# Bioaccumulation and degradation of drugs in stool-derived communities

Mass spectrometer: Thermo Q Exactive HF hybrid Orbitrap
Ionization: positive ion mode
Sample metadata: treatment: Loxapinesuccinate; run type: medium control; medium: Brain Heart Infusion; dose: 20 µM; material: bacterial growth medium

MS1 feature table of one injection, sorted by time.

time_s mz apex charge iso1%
32 305.186 5.0e5 - -
32 410.229 4.6e5 - -
32 200.092 4.3e5 - -
32 70.066 4.0e5 - -
32 185.092 3.9e5 - -
32 475.259 3.7e5 - -
32 222.113 3.6e5 - -
32 209.092 3.3e5 - -
32 384.213 3.7e6 1 23
32 90.055 2.8e6 - -
32 152.034 1.7e6 - -
32 167.082 1.5e6 - -
32 452.183 1.3e6 - -
32 233.988 1.3e6 - -
32 227.011 1.3e6 - -
32 279.170 7.2e5 - -
32 321.181 4.4e5 - -
32 136.062 4.2e5 - -
32 229.155 4.2e5 - -
32 241.118 3.4e5 - -
33 117.006 4.3e6 - -
33 361.048 3.8e6 - -
33 217.977 3.2e6 - -
33 196.957 3.1e6 - -
33 169.061 1.9e6 - -
33 301.212 1.7e6 - -
33 199.144 1.3e6 - -
33 243.170 1.2e6 - -
33 176.951 1.1e6 - -
33 398.265 9.3e5 - -
33 116.082 9.3e5 - -
33 206.129 8.9e5 - -
33 241.027 8.8e5 - -
33 275.160 8.6e5 - -
33 258.145 7.2e5 - -
33 226.107 5.8e5 - -
33 213.123 3.9e5 - -
33 147.007 4.5e6 - -
33 365.903 4.0e6 - -
33 135.500 3.0e6 - -
33 175.983 2.7e6 - -
33 319.186 2.3e6 - -
33 134.956 1.8e6 - -
33 273.181 1.8e6 - -
34 178.090 4.2e6 - -
34 287.197 3.9e6 - -
34 158.063 2.2e6 - -
34 324.876 1.9e6 - -
34 453.307 1.8e6 - -
34 223.968 1.4e6 - -
34 165.501 4.6e6 - -
34 145.986 4.4e6 - -
34 212.092 1.4e6 - -
35 62.990 3.7e6 - -
35 260.956 2.3e6 - -
35 97.040 2.2e6 - -
35 81.004 2.1e6 - -
35 274.184 2.0e6 - -
35 297.963 1.4e6 - -
35 143.990 3.6e6 - -
35 255.963 2.6e6 - -
35 194.154 1.9e6 - -
35 83.017 2.4e6 - -
36 246.931 2.6e6 - -
36 183.995 2.4e6 - -
36 373.007 2.7e6 - -
36 157.588 1.8e6 - -
36 153.993 1.6e6 - -
36 64.239 1.3e6 - -
37 161.027 2.5e6 - -
37 157.025 3.7e6 - -
37 81.014 3.1e6 - -
37 157.048 2.7e6 - -
37 81.004 2.3e6 - -
37 134.956 1.4e6 - -
38 154.086 4.5e6 - -
38 63.007 3.0e6 - -
38 146.060 2.4e6 - -
38 124.076 4.3e6 - -
38 162.077 3.2e6 - -
38 194.154 2.2e6 - -
39 62.019 4.1e6 - -
39 115.050 2.7e6 - -
39 168.102 1.7e6 - -
39 221.973 2.9e6 - -
39 259.165 1.8e6 - -
39 305.171 2.9e6 - -
39 65.994 2.8e6 - -
40 186.076 1.6e6 - -
40 138.091 3.8e6 - -
40 339.138 3.0e6 - -
40 204.123 2.6e6 - -
40 111.064 2.2e6 - -
40 275.160 1.8e6 - -
40 301.119 1.4e6 - -
41 220.976 1.6e6 - -
41 135.055 8.6e5 - -
41 167.082 4.2e6 - -
41 126.494 2.0e6 - -
41 147.008 1.9e6 - -
41 135.500 3.0e6 - -
41 149.071 3.0e6 - -
41 421.244 1.2e6 - -
42 140.071 4.4e6 - -
42 159.113 9.7e5 - -
42 511.255 8.9e5 - -
42 241.082 8.7e5 - -
42 176.951 8.5e5 - -
42 236.963 4.8e6 - -
42 207.186 2.5e6 - -
42 188.092 1.2e6 - -
42 172.097 9.7e5 - -
43 227.139 4.4e6 - -
43 173.129 4.2e6 - -
43 217.977 2.3e6 - -
43 128.071 2.2e6 - -
43 213.102 1.3e6 - -
43 204.087 1.3e6 - -
43 218.976 9.0e5 - -
43 88.112 3.7e6 - -
43 196.957 3.0e6 - -
43 117.006 2.5e6 - -
43 126.494 2.2e6 - -
43 199.975 1.0e6 - -
43 202.123 6.0e5 - -
43 122.097 3.3e6 - -
43 168.063 2.4e6 - -
43 128.514 2.2e6 - -
43 229.155 1.8e6 - -
43 114.055 1.5e6 - -
43 201.123 1.2e6 - -
43 236.095 1.2e6 - -
43 208.097 1.1e6 - -
43 278.015 1.0e6 - -
43 344.218 8.9e5 - -
43 168.113 8.1e5 - -
43 233.096 7.8e5 - -
44 263.999 1.2e6 - -
44 331.915 1.0e6 - -
44 309.156 8.7e5 - -
44 368.903 8.7e5 - -
44 356.218 7.2e5 - -
44 223.988 7.1e5 - -
44 296.135 7.1e5 - -
44 209.944 7.0e5 - -
44 156.066 1.6e6 - -
44 158.081 1.1e6 - -
44 206.174 7.0e5 - -
45 82.280 2.6e6 - -
45 329.792 1.9e6 - -
45 98.060 1.9e6 - -
45 326.463 1.8e6 - -
45 241.170 1.7e6 - -
45 70.066 6.9e5 - -
45 174.076 6.4e5 - -
45 164.136 5.3e5 - -
45 304.709 7.4e5 - -
45 224.012 7.3e5 - -
45 140.996 6.7e5 - -
45 82.530 4.1e6 - -
45 193.054 2.4e6 - -
45 273.060 2.3e6 - -
45 221.968 1.5e6 - -
45 428.046 1.2e6 - -
45 288.134 6.5e5 - -
46 82.280 3.9e6 - -
46 330.095 3.2e6 - -
46 185.579 1.3e6 - -
46 82.779 1.2e6 - -
46 327.114 1.1e6 - -
46 506.060 9.2e5 - -
46 297.079 8.8e5 - -
46 185.078 1.9e6 - -
46 113.964 1.9e6 - -
46 287.889 9.0e5 - -
47 227.154 4.1e6 1 22
47 184.986 3.2e6 - -
47 329.143 2.0e6 - -
47 272.067 1.2e6 - -
47 330.148 1.2e6 - -
47 293.153 6.7e5 - -
47 314.207 4.7e6 1 18
47 205.170 4.1e6 - -
47 169.076 3.0e6 - -
47 98.060 2.9e6 - -
47 180.990 1.6e6 - -
47 186.981 1.5e6 - -
47 328.915 1.5e6 - -
47 111.021 1.3e6 - -
47 214.142 1.3e6 - -
47 245.048 6.9e5 - -
47 97.969 1.1e6 - -
47 176.092 8.7e5 - -
47 425.973 7.7e5 - -
47 180.102 6.7e5 - -
48 98.512 3.8e6 - -
48 159.969 2.0e6 - -
48 328.006 1.5e6 - -
48 317.030 1.5e6 - -
48 358.057 1.2e6 - -
